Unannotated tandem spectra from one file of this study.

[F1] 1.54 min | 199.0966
59.0124  13; 65.0383  11; 71.0490  4; 98.9554  4; 114.9505  2; 119.0852  4; 137.0958  31; 139.0752  100;
142.9453  5

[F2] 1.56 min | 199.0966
59.0125  16; 65.0383  14; 71.0489  4; 119.0852  5; 137.0959  26; 139.0751  100; 181.0862  2

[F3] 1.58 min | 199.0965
57.0333  6; 59.0125  100; 65.0383  77; 67.0176  6; 67.0541  5; 69.0332  6; 71.0490  10; 83.0488  5;
95.0852  6; 107.0485  2; 119.0854  15; 121.0647  5; 135.0805  7; 137.0957  13; 139.0752  85

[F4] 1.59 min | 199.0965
59.0125  11; 65.0383  8; 119.0853  3; 137.0959  34; 139.0751  100; 181.0859  3

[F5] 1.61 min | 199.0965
57.0332  7; 59.0126  100; 65.0383  74; 67.0174  5; 67.0539  9; 69.0332  6; 71.0488  10; 95.0849  3;
107.0485  3; 119.0853  17; 121.0642  5; 135.0800  7; 137.0960  13; 139.0751  85

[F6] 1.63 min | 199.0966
57.0332  6; 59.0126  100; 65.0384  83; 67.0176  3; 67.0540  7; 69.0331  7; 71.0489  11; 83.0488  2;
119.0852  16; 121.0645  6; 127.1423  2; 135.0804  9; 137.0959  17; 139.0752  93

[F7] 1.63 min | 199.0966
59.0125  10; 65.0383  9; 71.0489  3; 119.0852  3; 137.0959  33; 139.0751  100; 181.0859  4

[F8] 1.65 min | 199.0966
57.0332  13; 59.0125  100; 61.9869  3; 65.0383  91; 67.0175  3; 67.0538  7; 69.0332  8; 71.0488  13;
83.0486  4; 114.9501  10; 119.0854  20; 121.0641  9; 133.0643  2; 135.0801  9; 137.0959  19; 139.0752  91

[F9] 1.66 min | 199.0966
59.0125  8; 65.0383  8; 71.0489  2; 119.0853  3; 137.0959  33; 139.0751  100; 181.0861  3

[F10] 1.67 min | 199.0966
59.0125  17; 65.0383  14; 69.0331  2; 71.0489  3; 119.0852  6; 137.0959  27; 139.0751  100; 142.9451  2;
181.0862  2

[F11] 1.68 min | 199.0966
59.0126  9; 65.0383  7; 119.0852  3; 137.0959  34; 139.0751  100; 181.0863  3

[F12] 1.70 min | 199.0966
59.0125  17; 65.0384  14; 71.0487  3; 114.9500  3; 119.0849  5; 137.0960  24; 139.0752  100; 142.9448  3
